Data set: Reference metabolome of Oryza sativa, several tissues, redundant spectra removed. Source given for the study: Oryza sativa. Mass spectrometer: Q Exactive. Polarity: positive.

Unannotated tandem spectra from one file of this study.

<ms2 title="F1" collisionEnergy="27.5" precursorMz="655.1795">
<mz_array>655.1757 509.1419 491.1325 355.0790 331.0801 316.0568 315.0484 270.0515 175.0389 147.0438 137.0596 133.0644 119.0491 105.0700</mz_array>
<intensity_array>12.7 7.0 21.1 20.5 100.0 8.2 16.0 3.7 3.3 48.7 28.9 18.1 9.8 4.2</intensity_array>
</ms2>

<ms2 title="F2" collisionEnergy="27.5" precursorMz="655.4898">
<mz_array>655.4894 498.1625 411.3111 411.2535 371.0116 246.0341 81.0708 69.0706 67.0549 57.0342 51.0110</mz_array>
<intensity_array>100.0 1.9 1.9 2.0 2.0 2.1 2.4 1.7 2.3 1.9 1.6</intensity_array>
</ms2>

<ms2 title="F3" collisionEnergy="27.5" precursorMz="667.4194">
<mz_array>667.4205 649.4064 631.3975 567.9940 187.1117 173.1315 149.0963 133.1013 121.1013 119.0859 109.1012</mz_array>
<intensity_array>100.0 10.7 7.8 5.9 8.6 7.6 9.7 5.4 7.3 8.3 5.1</intensity_array>
</ms2>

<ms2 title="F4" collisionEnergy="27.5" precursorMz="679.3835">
<mz_array>679.3851 661.3666 652.0822 515.1663 309.1820 300.2592 190.8367 161.1331 147.0440 145.0664 121.1009</mz_array>
<intensity_array>100.0 9.4 5.9 5.5 5.8 4.7 5.4 5.5 9.4 5.1 7.7</intensity_array>
</ms2>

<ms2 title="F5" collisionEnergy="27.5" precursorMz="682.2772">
<mz_array>268.1038 136.0617</mz_array>
<intensity_array>24.9 100.0</intensity_array>
</ms2>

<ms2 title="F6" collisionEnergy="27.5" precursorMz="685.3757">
<mz_array>685.3718 635.5380 552.4495 391.9286 179.0697 71.0860 70.9170 57.0704 54.0522 53.0418</mz_array>
<intensity_array>100.0 5.2 3.7 4.1 3.6 3.6 3.2 5.1 3.2 3.3</intensity_array>
</ms2>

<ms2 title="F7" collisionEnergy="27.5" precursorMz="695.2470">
<mz_array>352.1286 351.1223 340.1289 337.1066 321.1110 320.1034 319.0957 309.1118 305.0798 304.0731 301.0855 291.1005 290.0929 289.0853 277.0858 276.0783 273.0902 261.0903 259.0741 249.0912 248.0821 231.0792 191.0699 186.0677 167.0699 147.0438 119.0491 91.0548</mz_array>
<intensity_array>17.0 100.0 12.5 9.2 27.1 15.0 63.1 10.9 5.7 19.8 9.6 20.4 20.2 17.6 11.0 16.9 23.2 4.9 11.5 5.4 9.2 4.2 5.2 4.5 9.3 41.3 25.5 5.1</intensity_array>
</ms2>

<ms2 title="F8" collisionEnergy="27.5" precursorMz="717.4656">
<mz_array>717.4664 430.9818 409.2099 350.2304 279.1584 207.0648 188.0340 178.1872 162.0549 147.1932 124.0392 117.1085 85.0291 63.0476</mz_array>
<intensity_array>100.0 2.9 3.0 3.1 3.2 3.1 3.9 2.7 5.0 2.5 4.7 2.7 2.9 2.4</intensity_array>
</ms2>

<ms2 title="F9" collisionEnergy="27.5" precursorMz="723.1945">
<mz_array>381.0787</mz_array>
<intensity_array>100.0</intensity_array>
</ms2>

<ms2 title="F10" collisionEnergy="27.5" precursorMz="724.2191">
<mz_array>724.2162 679.5093 579.1699 516.1580 486.2891 446.4592 442.3650 399.1078 387.7017 354.1037 353.1022 326.1153 325.1071 322.0785 321.0752 312.1001 295.0958 294.0850 293.0795 267.1020 263.0698 247.0580 238.3002 235.0756 207.0653 177.0551 175.0388 145.0281</mz_array>
<intensity_array>15.4 13.2 22.5 17.9 11.5 10.2 12.3 10.9 11.5 100.0 88.6 16.1 12.9 37.8 99.1 16.6 22.7 12.4 12.2 55.2 11.5 12.3 11.1 41.5 53.7 15.1 40.9 12.6</intensity_array>
</ms2>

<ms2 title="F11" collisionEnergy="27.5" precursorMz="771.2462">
<mz_array>771.2470 646.1338 201.0315 199.0171 176.2170 162.0544 70.0655</mz_array>
<intensity_array>100.0 4.0 5.8 5.2 3.8 5.0 7.8</intensity_array>
</ms2>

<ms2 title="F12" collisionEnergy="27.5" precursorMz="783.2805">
<mz_array>783.2758 640.1639 368.0965 350.0862 332.0764 309.0960 206.0447 188.0339 164.0340 162.0546 147.0438 127.0388 119.0490 109.0285 81.0340</mz_array>
<intensity_array>10.0 5.0 5.3 5.4 9.2 5.8 3.5 40.8 12.5 39.0 100.0 3.7 9.3 6.4 4.8</intensity_array>
</ms2>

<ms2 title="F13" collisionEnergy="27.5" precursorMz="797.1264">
<mz_array>455.0102 112.8958</mz_array>
<intensity_array>12.6 100.0</intensity_array>
</ms2>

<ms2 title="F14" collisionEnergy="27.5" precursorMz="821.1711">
<mz_array>629.6363 419.0345 381.0790 331.3324 166.9506 148.9407 136.9400 112.1380 94.9298</mz_array>
<intensity_array>9.3 94.1 28.7 7.2 34.6 24.5 100.0 6.0 8.1</intensity_array>
</ms2>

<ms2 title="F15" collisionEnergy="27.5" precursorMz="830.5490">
<mz_array>830.5500 692.0406 629.0692 579.7208 462.7462 196.9510 124.0395 70.8970</mz_array>
<intensity_array>100.0 5.6 5.5 6.4 6.9 5.2 8.0 4.9</intensity_array>
</ms2>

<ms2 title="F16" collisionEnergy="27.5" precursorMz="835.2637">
<mz_array>835.2643 527.1544 331.0803 316.0563 315.0498 270.0526</mz_array>
<intensity_array>6.3 26.3 100.0 4.9 9.7 3.2</intensity_array>
</ms2>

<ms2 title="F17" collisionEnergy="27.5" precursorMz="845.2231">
<mz_array>368.0945 350.0860 332.0758 314.0667 206.0439 188.0339 164.0340 162.0547 127.0387 109.0285</mz_array>
<intensity_array>5.9 9.0 13.1 6.5 3.2 100.0 20.7 74.9 3.4 12.3</intensity_array>
</ms2>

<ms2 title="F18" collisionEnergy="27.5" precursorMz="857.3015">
<mz_array>517.1695 355.1171 337.1072 325.1070 323.1270 323.0919 322.0826 311.1287 307.0966 305.0800 294.0891 293.0819 291.1009 290.0564 279.1023 277.0858 265.0864 262.0616 251.1061 249.0916 201.0546 199.0751 175.0755 161.0601 137.0598 133.0643 119.0494 109.0287</mz_array>
<intensity_array>6.2 28.5 38.2 19.0 4.4 10.1 4.9 4.0 14.9 43.6 4.3 6.1 4.3 20.3 9.8 26.4 5.4 4.1 12.8 3.7 30.4 4.4 12.1 9.6 100.0 3.8 4.1 4.2</intensity_array>
</ms2>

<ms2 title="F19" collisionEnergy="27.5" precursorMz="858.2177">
<mz_array>858.2154 635.1693 617.1591 286.0903 268.0804 206.0453 188.0337 164.0337 162.0544 127.0387 124.0391 109.0284 106.0289 85.0287 81.0344</mz_array>
<intensity_array>28.1 27.8 34.8 3.8 28.9 3.8 100.0 29.0 79.5 4.8 79.1 15.8 28.0 4.2 7.9</intensity_array>
</ms2>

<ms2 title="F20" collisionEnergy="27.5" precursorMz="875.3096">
<mz_array>649.4513 582.9285 388.7639 371.1120 355.1173 325.1059 323.1233 251.1066 201.0546 187.0747 177.0542 175.0753 175.0376 161.0594 151.0742 151.0389 149.0592 147.0438 145.0283 137.0596 133.0285 121.9852 119.0490 117.0336 97.0292 81.0339</mz_array>
<intensity_array>3.5 3.2 4.1 4.2 21.0 15.7 4.0 5.1 16.5 5.4 100.0 3.7 3.9 5.1 3.6 21.8 3.4 7.5 51.2 47.7 11.7 3.2 5.2 6.5 3.6 3.3</intensity_array>
</ms2>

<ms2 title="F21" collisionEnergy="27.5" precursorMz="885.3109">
<mz_array>205.0970 188.0703 177.0545 146.0598 144.0809</mz_array>
<intensity_array>28.7 100.0 7.4 34.8 5.3</intensity_array>
</ms2>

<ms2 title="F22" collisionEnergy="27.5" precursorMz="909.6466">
<mz_array>909.6447 861.9264 795.3452 708.2451 643.4705 618.0687 501.7456 459.9278 413.7234 178.2000 174.2006 162.8725 113.9201 73.0586 70.0455</mz_array>
<intensity_array>100.0 1.9 2.1 2.6 1.7 2.1 1.9 2.1 1.9 1.6 1.7 1.7 1.5 1.7 1.6</intensity_array>
</ms2>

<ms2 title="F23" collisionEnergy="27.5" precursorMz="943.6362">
<mz_array>943.6375 742.1773 448.5018 412.0185 341.2510 301.6826 219.7600 205.8752 65.9240</mz_array>
<intensity_array>100.0 2.1 1.9 1.8 1.9 1.8 1.7 1.6 1.4</intensity_array>
</ms2>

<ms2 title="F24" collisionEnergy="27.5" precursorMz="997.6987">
<mz_array>997.6985 885.5275 319.1183</mz_array>
<intensity_array>100.0 0.5 0.5</intensity_array>
</ms2>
